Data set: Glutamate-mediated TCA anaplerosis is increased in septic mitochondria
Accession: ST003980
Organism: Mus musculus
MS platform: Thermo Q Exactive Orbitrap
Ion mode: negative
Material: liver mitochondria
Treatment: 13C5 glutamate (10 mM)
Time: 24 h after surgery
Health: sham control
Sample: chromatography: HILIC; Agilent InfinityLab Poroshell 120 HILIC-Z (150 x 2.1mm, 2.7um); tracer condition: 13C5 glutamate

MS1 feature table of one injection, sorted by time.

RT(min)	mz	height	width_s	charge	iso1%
32.18	633.493	2.1e5	6	1	43
32.18	747.578	2.0e5	5	1	53
32.19	435.276	2.0e5	6	-	-
32.20	528.476	3.0e5	13	-	-
32.20	1049.553	2.1e5	10	-	-
32.21	367.359	3.4e5	21	-	-
32.21	604.462	2.2e5	12	-	-
32.21	1025.554	7.1e5	11	-	-
32.21	1001.555	6.4e5	12	1	63
32.22	457.402	1.4e6	6	1	28
32.22	327.234	6.1e5	28	-	-
32.22	977.556	2.4e5	13	1	60
32.23	303.234	1.3e6	29	1	22
32.23	355.297	1.2e6	12	-	-
32.23	277.209	2.0e5	3	-	-
32.23	397.381	2.0e5	7	-	-
32.25	297.244	5.4e5	7	-	-
32.26	473.284	3.0e6	6	1	32
32.26	560.437	1.0e6	13	1	34
32.27	356.301	3.0e5	10	-	-
32.27	289.218	2.1e5	6	-	-
32.28	500.263	3.7e5	19	-	-
32.29	359.221	3.2e5	7	-	-
32.29	844.547	2.2e5	9	1	53
32.30	796.547	3.5e5	12	-	-
32.30	524.259	2.3e5	19	-	-
32.30	820.547	2.2e5	8	-	-
32.31	1043.600	1.0e6	18	1	57
32.31	612.332	3.8e5	32	-	-
32.31	759.664	2.0e5	9	-	-
32.32	254.249	3.4e6	7	1	15
32.32	552.311	1.1e6	27	1	29
32.32	125.097	4.9e5	9	-	-
32.32	708.349	3.0e5	38	1	42
32.32	773.679	2.6e5	7	1	55
32.32	605.356	2.4e5	24	-	-
32.32	723.577	2.0e5	8	-	-
32.33	628.353	1.7e6	25	-	-
32.33	873.747	5.0e5	8	1	77
32.37	383.175	9.0e5	9	1	12
32.37	1019.601	7.9e5	22	1	60
32.37	265.218	6.0e5	7	1	24
32.37	588.332	3.8e5	26	-	-
32.37	684.349	2.8e5	37	-	-
32.38	528.311	1.3e6	24	1	30
32.38	323.154	8.2e5	6	1	10
32.38	629.356	2.9e5	26	-	-
32.39	500.299	3.1e5	14	-	-
32.41	604.353	1.5e6	28	-	-
32.42	835.531	4.2e5	67	-	-
32.43	443.387	2.0e5	13	-	-
32.45	578.323	2.7e5	21	1	30
32.45	213.075	2.0e5	13	-	-
32.45	387.276	1.2e6	6	1	27
32.45	489.279	2.2e5	6	-	-
32.46	995.602	2.1e5	23	-	-
32.48	299.260	7.2e5	10	-	-
32.51	617.527	3.5e5	46	1	39
32.51	554.303	2.4e5	33	-	-
32.51	661.353	2.0e5	33	-	-
32.52	504.311	2.8e6	34	1	27
32.52	602.447	8.0e5	16	1	38
32.52	481.333	3.2e5	8	1	28
32.52	253.209	3.1e5	10	-	-
32.52	387.324	2.0e5	17	-	-
32.53	836.535	2.1e5	50	-	-
32.54	253.225	3.6e5	6	-	-
32.54	820.547	3.0e5	10	-	-
32.54	599.509	2.9e5	12	1	52
32.54	773.551	2.7e5	9	-	-
32.54	578.372	2.5e5	29	-	-
32.55	699.578	5.0e5	10	1	53
32.56	507.443	3.6e5	8	1	37
32.56	469.403	2.4e5	7	-	-
32.56	606.378	1.9e5	36	-	-
32.57	564.332	6.7e5	35	-	-
32.60	585.493	3.4e5	13	1	40
32.60	441.323	1.9e5	10	-	-
32.61	335.221	9.9e5	11	-	-
32.61	772.548	5.4e5	12	-	-
32.61	411.276	2.1e5	9	1	30
32.63	413.376	2.1e5	12	1	29
32.65	457.402	1.1e6	8	1	29
32.66	487.413	3.7e5	14	-	-
32.69	507.382	2.4e5	29	-	-
32.69	253.226	2.2e5	9	-	-
32.70	241.218	3.6e6	10	1	15
32.70	295.265	8.3e5	14	-	-
32.70	697.439	2.3e5	97	-	-
32.70	578.323	2.0e5	14	-	-
32.74	332.272	2.5e5	16	-	-
32.74	738.507	2.0e5	198	-	-
32.76	529.464	4.1e5	27	-	-
32.77	355.297	6.3e5	11	1	24
32.77	660.350	5.7e5	33	-	-
32.77	346.287	3.2e5	27	-	-
32.78	506.380	1.5e6	98	-	-
32.78	446.359	3.1e5	27	-	-
32.80	604.462	2.6e6	12	1	43
32.80	507.373	3.4e5	29	-	-
32.81	844.582	3.0e5	41	-	-
32.82	369.277	5.8e5	6	1	24
32.83	402.314	1.3e6	5	1	24
32.83	462.335	4.5e5	5	1	27
32.86	283.244	2.8e6	3	-	-
32.86	327.254	2.9e5	8	-	-
32.87	673.523	1.1e6	11	1	47
32.87	870.561	9.7e5	7	1	58
32.87	774.595	8.8e5	10	-	-
32.88	846.562	3.0e6	8	1	50
32.89	363.210	1.8e6	8	-	-
32.89	659.508	1.7e6	10	1	49
32.89	72.833	9.4e5	6	-	-
32.89	283.237	3.5e5	7	1	28
32.89	325.516	3.0e5	7	-	-
32.89	328.965	2.8e5	7	-	-
32.89	804.103	2.5e5	52	1	70
32.90	677.455	1.7e6	6	1	52
32.90	894.560	9.0e5	8	1	72
32.90	81.810	6.8e5	8	-	-
32.90	72.832	5.6e5	6	-	-
32.90	731.545	4.6e5	11	1	55
32.90	72.944	4.5e5	6	-	-
32.90	72.944	2.6e5	6	-	-
32.90	775.598	2.5e5	9	1	33
32.90	229.197	2.3e5	8	-	-
32.91	284.247	8.1e5	9	1	16
32.91	491.240	2.8e5	10	1	34
32.91	1029.790	2.2e5	8	-	-
32.91	395.221	2.2e5	10	-	-
32.92	409.237	4.0e6	10	1	25
32.92	327.245	2.3e6	2	1	8
32.92	773.592	1.8e6	10	-	-
32.92	365.208	5.5e5	7	-	-
32.92	327.251	5.5e5	5	-	-
32.92	803.103	2.9e5	89	-	-
32.92	487.344	2.6e5	9	1	35
32.92	87.009	1.9e5	18	-	-
32.93	327.249	6.6e5	6	1	27
32.93	327.215	4.3e5	6	-	-
32.93	364.214	3.9e5	9	-	-
32.93	412.211	2.3e5	10	-	-
32.93	661.515	2.2e5	9	-	-
32.93	560.437	2.0e5	12	-	-
32.94	387.276	6.4e5	6	1	25
32.96	487.413	4.1e5	12	-	-
32.97	788.531	2.8e5	6	-	-
32.97	845.586	2.1e5	19	-	-
32.99	357.280	1.3e6	12	1	26
33.01	323.221	3.1e5	7	-	-
33.03	395.365	3.0e5	9	1	27
33.03	526.460	2.1e5	10	-	-
33.04	297.281	9.2e5	12	1	23
33.05	446.359	2.7e5	10	-	-
33.07	311.296	1.4e6	16	1	21
33.07	600.533	3.6e5	11	1	39
33.08	336.328	2.0e5	7	-	-
33.10	415.250	4.1e5	6	1	34
33.11	159.103	3.3e6	22	-	-
33.11	309.223	6.6e5	6	1	27
33.11	631.474	4.0e5	7	-	-
33.12	306.243	3.5e5	6	-	-
33.12	447.276	2.5e5	6	-	-
33.14	705.509	3.1e6	6	1	54
33.14	437.248	1.3e6	6	1	26
33.14	413.376	2.6e5	11	-	-
33.14	894.151	2.2e5	71	-	-
33.14	632.477	2.1e5	5	-	-
33.14	259.237	2.0e5	5	-	-
33.15	385.237	4.6e6	8	1	24
33.15	786.527	2.1e6	62	1	50
33.15	822.562	2.0e6	9	1	55
33.15	629.456	1.5e6	6	1	52
33.15	635.508	1.4e6	9	1	47
33.15	861.546	1.2e6	41	-	-
33.15	339.210	8.2e5	7	1	23
33.15	75.810	7.1e5	7	-	-
33.15	650.527	6.7e5	8	-	-
33.15	707.547	6.3e5	9	1	45
33.15	304.228	6.0e5	6	-	-
33.15	388.211	3.3e5	7	-	-
33.15	130.944	2.8e5	14	-	-
33.15	304.778	2.7e5	4	-	-
33.15	371.221	2.7e5	9	-	-
33.15	301.700	2.6e5	9	-	-
33.15	821.113	2.2e5	34	-	-
33.16	749.593	1.8e6	9	1	55
33.16	870.561	5.9e5	7	1	49
33.16	396.219	4.1e5	10	-	-
33.16	319.228	2.2e5	3	-	-
33.16	1005.791	2.2e5	10	1	57
33.17	413.248	1.0e6	9	1	24
33.17	259.244	6.8e5	7	1	26
33.17	301.218	3.8e5	9	-	-
33.17	681.510	3.1e6	8	1	42
33.17	526.295	1.2e6	52	-	-
33.17	649.524	1.0e6	9	-	-
33.17	285.223	7.2e5	7	1	21
33.17	467.241	3.6e5	8	1	24
33.17	303.217	3.3e5	7	-	-
